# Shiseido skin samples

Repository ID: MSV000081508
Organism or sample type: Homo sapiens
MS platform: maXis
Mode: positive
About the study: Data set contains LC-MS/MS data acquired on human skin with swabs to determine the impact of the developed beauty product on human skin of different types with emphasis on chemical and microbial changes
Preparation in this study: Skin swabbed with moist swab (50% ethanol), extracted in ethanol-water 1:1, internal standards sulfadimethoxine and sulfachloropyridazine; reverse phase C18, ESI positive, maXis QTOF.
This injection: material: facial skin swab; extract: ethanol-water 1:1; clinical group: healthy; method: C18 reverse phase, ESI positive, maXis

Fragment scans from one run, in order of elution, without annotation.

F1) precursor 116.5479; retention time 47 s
105.040 = 46
114.042 = 37
115.007 = 100

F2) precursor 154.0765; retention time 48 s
96.032 = 12
105.039 = 22
106.991 = 6
115.010 = 8
125.003 = 12
125.051 = 16
131.977 = 5
134.059 = 7
135.024 = 7
136.111 = 5
142.993 = 6
144.028 = 7
145.990 = 4
151.025 = 7
154.075 = 100

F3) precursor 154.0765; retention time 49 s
87.030 = 7
100.991 = 3
105.039 = 20
105.069 = 1
106.986 = 2
113.975 = 2
114.042 = 18
115.007 = 3
115.967 = 4
116.003 = 1
118.943 = 2
125.057 = 10
129.834 = 4
133.018 = 5
134.046 = 3
134.064 = 5
144.028 = 8
145.967 = 1
151.030 = 6
151.989 = 3
152.028 = 2
154.075 = 100

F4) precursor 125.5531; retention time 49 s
84.961 = 100
88.954 = 77
89.962 = 33
97.007 = 39
105.038 = 50
114.045 = 64
115.007 = 33
117.047 = 74

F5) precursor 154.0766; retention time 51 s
87.028 = 2
96.032 = 5
105.039 = 15
114.044 = 4
115.016 = 1
125.002 = 1
125.054 = 6
128.986 = 1
131.003 = 1
133.018 = 10
133.051 = 2
133.978 = 1
134.061 = 5
134.939 = 1
134.979 = 2
135.023 = 2
142.981 = 2
144.027 = 2
144.044 = 2
145.072 = 2
151.026 = 5
154.075 = 100

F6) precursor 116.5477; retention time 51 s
96.035 = 30
96.996 = 18
97.994 = 13
105.039 = 100
114.046 = 75
115.006 = 24

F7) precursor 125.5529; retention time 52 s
84.961 = 39
87.030 = 75
89.963 = 57
105.039 = 100
106.992 = 42
107.082 = 41
114.043 = 68
118.007 = 48

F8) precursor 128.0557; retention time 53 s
87.028 = 19
96.031 = 12
105.039 = 100
107.036 = 7
113.997 = 9
114.044 = 61
115.007 = 11
126.056 = 15
126.150 = 3

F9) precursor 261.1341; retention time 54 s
84.037 = 18
94.051 = 22
112.988 = 14
157.081 = 18
169.048 = 19
189.055 = 13
191.060 = 33
192.989 = 20
197.125 = 33
207.053 = 13
209.068 = 21
209.171 = 19
211.999 = 17
219.053 = 86
221.061 = 15
235.090 = 13
237.065 = 67
243.134 = 100
243.181 = 23
244.063 = 17
248.943 = 18
249.985 = 13

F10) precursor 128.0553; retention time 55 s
87.031 = 12
96.033 = 22
105.038 = 47
105.103 = 2
105.120 = 9
108.041 = 3
114.045 = 100
115.009 = 33
115.046 = 8
117.049 = 12
118.034 = 10
123.048 = 11
126.062 = 5
128.052 = 7

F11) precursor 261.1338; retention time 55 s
84.045 = 4
86.093 = 2
132.100 = 2
145.017 = 5
162.027 = 2
173.053 = 3
173.096 = 2
178.032 = 2
183.020 = 2
187.061 = 2
197.133 = 3
209.066 = 3
218.938 = 2
219.056 = 2
226.128 = 2
237.066 = 21
238.063 = 2
239.067 = 2
243.097 = 2
243.136 = 10
259.014 = 2
261.131 = 100

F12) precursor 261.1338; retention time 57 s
84.047 = 3
126.989 = 4
132.114 = 4
152.026 = 4
157.086 = 5
183.019 = 4
191.059 = 4
192.076 = 3
197.129 = 5
207.062 = 3
208.137 = 2
209.066 = 3
210.992 = 3
219.043 = 2
220.995 = 4
225.119 = 3
237.065 = 23
238.060 = 2
243.135 = 13
243.949 = 2
244.134 = 2
261.131 = 100

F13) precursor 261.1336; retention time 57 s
133.102 = 2
172.039 = 2
174.011 = 2
189.044 = 3
191.060 = 3
192.984 = 2
197.127 = 3
207.059 = 2
209.074 = 2
210.992 = 3
213.924 = 2
218.941 = 2
219.054 = 11
219.999 = 2
235.104 = 2
237.065 = 15
238.063 = 2
241.938 = 3
242.003 = 2
243.134 = 9
244.139 = 3
261.133 = 100

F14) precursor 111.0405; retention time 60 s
79.018 = 71
96.010 = 74
97.030 = 100
99.012 = 73
100.018 = 65
100.034 = 75

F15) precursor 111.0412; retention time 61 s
88.025 = 56
92.987 = 45
96.010 = 44
97.031 = 100

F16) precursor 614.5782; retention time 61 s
131.002 = 18
154.075 = 100
171.031 = 15
247.929 = 20
249.098 = 14
278.858 = 20
297.330 = 19
436.834 = 15
447.095 = 15
449.401 = 15
461.035 = 13
468.961 = 15
489.315 = 15
489.972 = 22
498.804 = 18
517.965 = 15
529.804 = 18
530.946 = 16
547.527 = 40
548.032 = 49
576.940 = 18
584.787 = 16

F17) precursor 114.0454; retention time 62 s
96.031 = 48
96.993 = 30
105.038 = 100

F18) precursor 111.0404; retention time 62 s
74.974 = 27
79.018 = 100
88.023 = 62
97.029 = 70
99.012 = 31
102.035 = 21

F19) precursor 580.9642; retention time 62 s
314.852 = 39
350.889 = 43
356.810 = 29
368.955 = 31
374.816 = 45
386.894 = 39
392.830 = 70
410.828 = 27
410.847 = 27
412.835 = 76
428.854 = 100
438.995 = 42
446.876 = 81
448.872 = 29
464.894 = 30
466.951 = 52
484.973 = 42
514.909 = 41
557.771 = 33
562.951 = 62
563.960 = 28
580.962 = 81

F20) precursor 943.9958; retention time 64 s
392.969 = 5
647.890 = 2
757.386 = 8
758.215 = 7
759.223 = 2
759.366 = 8
763.768 = 8
789.672 = 10
795.634 = 9
864.971 = 11
943.998 = 100

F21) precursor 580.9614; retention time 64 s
242.936 = 28
320.918 = 37
350.889 = 23
374.813 = 46
375.308 = 24
392.830 = 35
402.961 = 23
406.900 = 25
406.995 = 56
407.934 = 24
408.859 = 27
410.852 = 49
413.846 = 27
428.852 = 71
446.870 = 100
464.871 = 48
466.959 = 33
484.968 = 34
543.840 = 26
562.948 = 46
563.956 = 24
580.964 = 64

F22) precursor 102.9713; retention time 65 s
84.960 = 100
85.008 = 4
85.960 = 8
88.023 = 14
91.029 = 10
97.030 = 9
102.969 = 27

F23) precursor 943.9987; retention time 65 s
484.314 = 2
608.724 = 9
622.669 = 2
696.790 = 8
789.988 = 6
800.746 = 6
824.624 = 2
882.810 = 4
887.562 = 5
902.008 = 10
920.660 = 3
941.004 = 5
943.995 = 100

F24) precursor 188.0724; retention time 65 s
120.092 = 14
120.993 = 13
132.079 = 45
144.080 = 44
146.061 = 100
152.033 = 55
153.949 = 34
162.005 = 42
164.014 = 41
169.101 = 28
170.060 = 38
170.960 = 28

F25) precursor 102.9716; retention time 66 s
79.019 = 34
79.036 = 9
84.961 = 100
84.982 = 15
88.026 = 22
97.034 = 10
100.032 = 12
102.973 = 21

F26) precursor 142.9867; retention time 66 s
84.962 = 100
102.970 = 27
115.006 = 33
115.125 = 22
120.024 = 34
120.985 = 34
124.016 = 56
125.987 = 29
133.978 = 42
135.023 = 54
138.033 = 14

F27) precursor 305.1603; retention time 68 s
133.012 = 7
159.094 = 8
160.093 = 5
185.904 = 11
207.032 = 8
209.067 = 7
211.062 = 1
216.935 = 3
225.855 = 6
226.116 = 5
226.780 = 3
234.956 = 6
242.907 = 13
264.998 = 5
278.916 = 9
281.920 = 10
285.997 = 5
286.036 = 8
287.013 = 4
290.921 = 5
293.999 = 5
305.157 = 100

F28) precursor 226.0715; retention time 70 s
109.101 = 3
179.993 = 12
184.972 = 14
186.090 = 8
191.060 = 5
207.058 = 8
207.936 = 12
209.955 = 12
226.069 = 100

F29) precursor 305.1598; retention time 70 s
187.100 = 4
188.025 = 9
192.068 = 5
206.038 = 5
215.043 = 5
215.893 = 4
242.921 = 6
258.012 = 5
260.058 = 5
268.916 = 5
269.917 = 10
270.119 = 5
276.934 = 10
278.033 = 5
278.060 = 6
286.022 = 5
286.932 = 4
289.021 = 5
291.920 = 5
294.070 = 8
303.144 = 6
305.159 = 100

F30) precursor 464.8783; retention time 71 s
296.842 = 18
305.843 = 37
314.851 = 63
332.863 = 21
352.867 = 18
367.868 = 23
368.886 = 48
370.880 = 18
392.829 = 22
392.856 = 29
393.825 = 18
393.844 = 18
428.852 = 36
430.895 = 21
435.870 = 20
436.888 = 24
444.879 = 22
444.905 = 21
446.862 = 100
446.899 = 26
447.868 = 24
448.862 = 20

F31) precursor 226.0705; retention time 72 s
85.067 = 9
138.964 = 9
157.087 = 9
158.095 = 9
165.037 = 11
165.160 = 4
166.961 = 6
173.060 = 5
179.063 = 6
184.933 = 12
184.966 = 11
189.155 = 7
197.073 = 15
203.942 = 5
207.986 = 10
209.070 = 7
217.940 = 9
226.069 = 100

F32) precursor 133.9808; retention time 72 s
107.002 = 34
117.088 = 27
130.033 = 39
133.977 = 100

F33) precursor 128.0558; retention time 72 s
80.022 = 26
99.001 = 17
105.039 = 100
114.044 = 77
115.008 = 27
126.023 = 9

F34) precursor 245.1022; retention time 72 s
167.091 = 12
182.942 = 11
211.936 = 11
213.030 = 8
213.802 = 3
213.917 = 12
217.110 = 4
223.961 = 11
226.193 = 11
229.005 = 8
236.953 = 12
242.153 = 2
245.101 = 100

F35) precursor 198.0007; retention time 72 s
120.976 = 23
156.972 = 23
157.030 = 27
174.979 = 48
180.954 = 21
192.980 = 34
193.984 = 28
198.000 = 100

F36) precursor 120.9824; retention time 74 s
84.960 = 100
102.011 = 4
102.970 = 31
120.982 = 41

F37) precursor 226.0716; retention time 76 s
83.086 = 11
90.978 = 7
144.061 = 14
146.915 = 14
182.932 = 2
184.967 = 7
184.992 = 5
185.173 = 3
186.010 = 6
198.091 = 11
204.013 = 10
206.977 = 3
207.990 = 15
210.159 = 11
220.007 = 12
226.069 = 100

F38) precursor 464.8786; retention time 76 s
298.843 = 32
299.906 = 30
314.861 = 27
316.846 = 34
328.845 = 40
342.359 = 37
350.930 = 32
352.815 = 29
356.810 = 52
359.190 = 31
368.890 = 55
374.823 = 100
378.938 = 36
386.903 = 37
389.974 = 35
392.830 = 65
401.846 = 28
428.851 = 56
446.861 = 74
447.839 = 31
447.893 = 31
464.877 = 88

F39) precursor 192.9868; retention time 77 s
123.971 = 19
138.936 = 19
147.045 = 18
152.954 = 16
158.959 = 28
174.974 = 100
175.979 = 14
175.993 = 20
176.944 = 21
176.979 = 55
177.106 = 5
177.985 = 26

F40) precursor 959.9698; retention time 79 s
316.095 = 58
589.840 = 12
733.371 = 54
746.211 = 48
775.628 = 27
779.680 = 6
852.384 = 35
866.131 = 15
896.909 = 51
957.987 = 100
959.965 = 64

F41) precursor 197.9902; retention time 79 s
130.999 = 36
142.050 = 16
152.946 = 44
156.975 = 33
157.086 = 22
174.975 = 100
178.979 = 41
181.179 = 10
181.969 = 18
193.984 = 5
194.989 = 42

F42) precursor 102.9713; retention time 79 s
82.024 = 35
84.959 = 100
88.022 = 19
90.043 = 5
100.038 = 24

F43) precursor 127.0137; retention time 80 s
84.962 = 32
99.006 = 36
102.971 = 32
105.039 = 100
106.039 = 48
114.044 = 36
114.076 = 4
115.009 = 32
120.980 = 28

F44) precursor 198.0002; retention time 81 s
142.955 = 36
147.961 = 27
153.969 = 39
157.947 = 41
158.967 = 19
160.969 = 29
174.971 = 70
175.867 = 14
176.972 = 22
178.979 = 31
179.995 = 44
192.983 = 46
198.002 = 100

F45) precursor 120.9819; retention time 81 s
84.960 = 100
84.981 = 6
85.962 = 7
88.024 = 4
102.969 = 37
105.069 = 5
120.981 = 43

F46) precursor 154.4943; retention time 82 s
98.987 = 18
105.038 = 48
125.005 = 25
125.053 = 51
128.039 = 40
132.043 = 100
134.001 = 27
135.038 = 10
136.953 = 23
144.027 = 42

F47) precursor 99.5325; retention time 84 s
79.019 = 49
88.025 = 100
89.902 = 8
91.089 = 9
97.026 = 32

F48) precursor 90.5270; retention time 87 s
79.017 = 100
88.021 = 44

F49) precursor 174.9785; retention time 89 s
96.033 = 41
128.020 = 8
133.978 = 37
134.980 = 51
156.971 = 61
158.008 = 100

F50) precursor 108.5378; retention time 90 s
89.964 = 21
98.513 = 100
99.531 = 38

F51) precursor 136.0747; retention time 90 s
105.040 = 24
125.009 = 16
126.052 = 25
133.014 = 13
136.073 = 100

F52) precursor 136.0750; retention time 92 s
100.936 = 13
105.037 = 22
117.037 = 24
136.073 = 100

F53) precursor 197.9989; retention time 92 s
143.996 = 10
152.103 = 50
156.967 = 64
157.081 = 32
174.981 = 100
175.975 = 18
179.990 = 79
188.972 = 33
198.001 = 89

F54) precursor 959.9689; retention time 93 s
331.043 = 79
574.753 = 85
654.913 = 100
678.325 = 97
679.825 = 100
692.701 = 41
782.686 = 67
788.955 = 95
929.380 = 24
939.345 = 44
957.986 = 78
958.163 = 50

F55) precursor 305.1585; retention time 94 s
209.041 = 15
229.921 = 9
232.891 = 15
251.924 = 14
261.991 = 10
266.949 = 11
276.910 = 7
277.052 = 15
286.930 = 18
287.926 = 12
295.898 = 4
296.163 = 14
305.156 = 100

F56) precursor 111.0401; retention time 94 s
79.016 = 32
88.023 = 74
90.007 = 28
97.029 = 100
100.029 = 29

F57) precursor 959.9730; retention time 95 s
653.186 = 17
707.697 = 18
749.778 = 4
757.187 = 16
771.715 = 9
780.680 = 10
808.938 = 11
827.098 = 8
830.706 = 9
891.080 = 16
915.076 = 3
958.006 = 16
959.959 = 100

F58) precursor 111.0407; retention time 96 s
74.977 = 21
74.992 = 11
88.022 = 29
90.006 = 37
96.011 = 69
97.028 = 32
98.907 = 17
99.014 = 100
100.057 = 25

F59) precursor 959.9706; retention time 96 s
559.605 = 18
611.711 = 9
617.716 = 16
653.747 = 21
692.395 = 22
711.680 = 13
750.190 = 12
776.640 = 17
849.615 = 14
911.555 = 4
914.651 = 16
957.987 = 26
959.956 = 100

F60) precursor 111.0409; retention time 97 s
88.023 = 100
91.045 = 10
96.006 = 58
100.013 = 44

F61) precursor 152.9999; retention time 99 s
88.016 = 22
106.992 = 6
125.004 = 100
127.991 = 32
133.978 = 36
135.122 = 24
136.077 = 30
153.001 = 66

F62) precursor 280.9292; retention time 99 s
133.066 = 26
169.046 = 22
181.036 = 27
189.048 = 21
211.953 = 27
213.922 = 24
219.063 = 53
223.929 = 24
232.155 = 20
237.030 = 26
237.070 = 31
243.003 = 21
248.938 = 19
251.076 = 30
251.908 = 29
252.078 = 23
256.031 = 30
260.906 = 21
263.904 = 75
269.917 = 100
278.927 = 33
279.104 = 34

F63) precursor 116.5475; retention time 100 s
97.987 = 55
105.039 = 100
114.043 = 63
